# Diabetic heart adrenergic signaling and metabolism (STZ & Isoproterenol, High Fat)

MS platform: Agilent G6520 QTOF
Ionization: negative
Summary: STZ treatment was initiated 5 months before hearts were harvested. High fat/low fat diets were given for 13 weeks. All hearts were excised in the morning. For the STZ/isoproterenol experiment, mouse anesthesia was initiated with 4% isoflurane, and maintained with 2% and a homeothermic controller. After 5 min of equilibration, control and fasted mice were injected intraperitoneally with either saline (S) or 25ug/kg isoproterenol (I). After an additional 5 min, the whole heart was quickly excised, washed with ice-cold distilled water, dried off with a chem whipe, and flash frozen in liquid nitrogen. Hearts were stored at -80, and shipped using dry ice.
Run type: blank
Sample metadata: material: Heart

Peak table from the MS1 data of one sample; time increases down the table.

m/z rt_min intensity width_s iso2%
392.917 11.05 4.6e3 19 -
262.917 11.05 4.1e3 35 -
238.874 11.05 3.8e3 51 -
344.999 11.05 3.7e3 24 -
556.762 11.05 3.0e3 42 -
540.805 11.05 2.7e3 34 -
776.692 11.07 3.3e3 31 -
1046.572 11.07 3.1e3 27 -
410.881 11.07 2.5e3 24 -
262.997 11.07 2.0e3 29 -
474.837 11.07 2.0e3 18 -
516.928 11.07 1.7e3 19 -
224.922 11.07 1.5e3 22 -
540.885 11.07 1.5e3 12 -
328.886 11.09 4.1e3 34 -
306.841 11.09 3.9e3 46 -
434.929 11.09 3.9e3 17 -
728.689 11.09 3.1e3 36 -
99.000 11.09 2.0e3 89 -
768.682 11.09 1.6e3 29 -
376.891 11.10 5.6e3 35 -
368.877 11.10 3.4e3 38 -
452.795 11.10 3.0e3 38 -
819.567 11.10 3.0e3 81 -
1048.569 11.10 2.7e3 27 -
474.918 11.10 1.9e3 23 -
516.768 11.12 4.9e3 42 -
288.875 11.12 4.1e3 45 -
670.732 11.12 3.3e3 30 -
518.763 11.12 3.0e3 35 -
566.766 11.12 2.6e3 32 -
882.655 11.12 2.0e3 28 -
730.685 11.12 2.0e3 32 -
1028.606 11.12 2.0e3 27 -
470.761 11.12 2.0e3 40 -
1154.530 11.12 1.9e3 26 -
664.717 11.12 1.8e3 33 -
588.811 11.12 1.7e3 30 -
652.766 11.14 3.9e3 28 -
416.880 11.14 3.6e3 21 -
458.883 11.14 3.2e3 17 -
864.686 11.14 2.8e3 26 -
606.761 11.14 2.2e3 32 -
818.670 11.14 2.0e3 22 -
836.646 11.14 2.0e3 31 -
173.015 11.14 1.9e3 15 -
522.837 11.14 1.5e3 17 -
672.728 11.14 1.4e3 32 -
930.657 11.15 4.1e3 27 -
394.836 11.15 4.0e3 37 -
434.845 11.15 3.9e3 34 -
816.683 11.15 3.8e3 27 -
662.722 11.15 3.0e3 36 -
518.767 11.15 2.7e3 15 -
834.649 11.15 2.7e3 33 -
1152.534 11.15 2.4e3 27 -
450.869 11.15 1.9e3 24 -
922.642 11.15 1.7e3 29 -
778.684 11.15 1.6e3 27 -
564.771 11.17 6.2e3 36 -
450.798 11.17 4.7e3 46 -
712.720 11.17 1.8e3 31 -
498.802 11.19 6.2e3 34 -
248.883 11.19 5.5e3 52 -
412.802 11.19 3.8e3 43 -
558.755 11.19 2.0e3 19 -
154.936 11.19 1.4e3 49 -
344.836 11.20 4.7e3 44 -
460.805 11.20 3.7e3 36 -
482.852 11.20 2.9e3 33 -
182.913 11.20 2.5e3 58 -
646.766 11.20 2.0e3 32 -
604.762 11.22 4.9e3 32 -
758.724 11.22 3.2e3 31 -
330.885 11.22 1.6e3 32 -
347.870 11.22 1.5e3 26 -
410.805 11.24 6.3e3 47 -
176.974 11.24 5.4e3 85 -
718.735 11.24 5.1e3 30 -
710.722 11.24 4.3e3 30 -
624.726 11.24 2.0e3 31 -
346.832 11.25 3.1e3 41 -
304.844 11.27 5.5e3 62 -
818.564 11.27 5.2e3 87 -
500.799 11.27 2.4e3 41 -
354.845 11.29 5.1e3 38 -
268.911 11.29 4.2e3 40 -
240.871 11.30 2.5e3 54 -
203.026 11.30 1.9e3 22 -
156.947 11.30 1.7e3 46 -
162.951 11.39 6.0e3 51 -
164.969 11.40 3.9e3 59 -
198.955 11.42 3.1e3 58 -
178.049 11.45 1.7e3 31 -
131.074 11.47 3.6e3 22 -
195.075 11.47 2.6e3 30 -
734.710 11.49 1.5e3 15 -
105.013 11.50 5.7e3 23 -
416.826 11.52 4.0e3 4 -
840.669 11.52 1.8e3 31 -
231.051 11.52 1.7e3 31 -
562.779 11.53 2.0e3 53 -
346.837 11.53 1.7e3 19 -
255.220 11.55 2.5e3 221 -
826.424 11.55 1.7e3 29 -
726.694 11.55 1.7e3 23 -
456.817 11.57 2.8e3 44 -
522.786 11.57 2.7e3 29 -
744.665 11.57 1.7e3 28 -
476.784 11.57 1.6e3 12 -
628.749 11.60 2.8e3 29 -
620.737 11.60 1.5e3 36 -
868.577 11.62 3.9e3 101 45
514.776 11.63 2.2e3 37 -
580.746 11.63 2.2e3 34 -
326.892 11.63 2.0e3 14 -
172.948 11.63 1.8e3 39 -
638.704 11.67 1.6e3 24 -
286.888 11.68 6.0e3 9 -
428.777 11.68 1.8e3 37 -
416.826 11.70 5.8e3 31 -
368.829 11.70 4.4e3 7 -
474.785 11.70 3.7e3 29 -
466.775 11.70 2.1e3 52 -
408.818 11.72 4.1e3 39 -
532.743 11.72 2.6e3 34 -
108.013 11.72 1.6e3 15 -
572.740 11.72 1.4e3 26 -
238.882 11.73 2.4e3 13 -
370.818 11.73 2.2e3 41 -
344.848 11.75 2.3e3 25 -
233.035 11.75 1.6e3 25 -
302.855 11.78 4.7e3 36 -
116.064 11.78 1.7e3 207 -
344.941 11.78 1.7e3 31 -
360.816 11.80 2.2e3 19 -
350.855 11.82 4.8e3 47 -
322.815 11.82 1.9e3 47 -
426.783 11.83 2.9e3 42 -
530.749 11.83 1.9e3 38 -
262.937 11.85 3.7e3 10 -
286.893 11.87 4.8e3 7 -
472.787 11.87 2.2e3 48 -
596.718 11.87 1.9e3 27 -
484.741 11.87 1.9e3 46 -
482.748 11.87 1.8e3 75 -
548.720 11.88 2.1e3 9 -
368.822 11.90 5.4e3 41 -
180.925 11.90 3.5e3 6 -
149.037 11.90 3.2e3 13 -
444.757 11.90 1.5e3 11 -
320.821 11.93 3.7e3 65 -
538.757 11.93 2.0e3 26 -
262.940 11.95 4.1e3 38 -
548.715 11.95 2.0e3 38 -
368.898 11.97 1.5e3 9 -
500.715 11.98 1.8e3 25 -
490.759 12.00 2.4e3 48 -
488.761 12.00 1.7e3 88 -
424.792 12.02 3.0e3 50 -
432.798 12.03 4.1e3 57 -
794.537 12.03 1.5e3 37 -
360.822 12.05 2.1e3 19 -
506.731 12.08 2.5e3 18 -
442.757 12.10 2.8e3 63 -
386.793 12.10 1.9e3 30 -
845.578 12.12 3.5e3 126 -
378.783 12.12 1.6e3 28 -
328.835 12.12 1.5e3 7 -
562.698 12.12 1.5e3 95 -
155.037 12.13 4.4e3 11 -
302.864 12.13 4.2e3 24 -
458.728 12.13 2.1e3 18 -
278.912 12.13 2.0e3 8 -
546.722 12.13 1.6e3 23 -
238.888 12.15 2.4e3 17 -
394.755 12.15 1.9e3 93 -
612.692 12.15 1.6e3 37 -
302.929 12.17 2.1e3 53 -
376.786 12.17 1.8e3 32 -
318.902 12.17 1.5e3 11 -
460.727 12.17 1.5e3 11 -
196.894 12.18 2.5e3 91 -
192.049 12.18 2.0e3 9 -
254.855 12.18 1.8e3 19 -
342.860 12.21 2.3e3 21 -
172.940 12.21 2.0e3 7 -
564.701 12.21 1.7e3 15 -
844.574 12.23 6.5e3 140 -
326.073 12.23 4.5e3 12 -
278.910 12.23 2.3e3 59 -
264.857 12.25 2.9e3 69 -
154.925 12.25 1.7e3 17 -
426.781 12.25 1.7e3 25 -
384.797 12.26 4.3e3 86 -
506.733 12.26 2.5e3 56 -
149.037 12.26 2.2e3 14 -
214.927 12.26 1.7e3 89 -
498.723 12.26 1.5e3 91 -
553.753 12.28 2.5e3 15 -
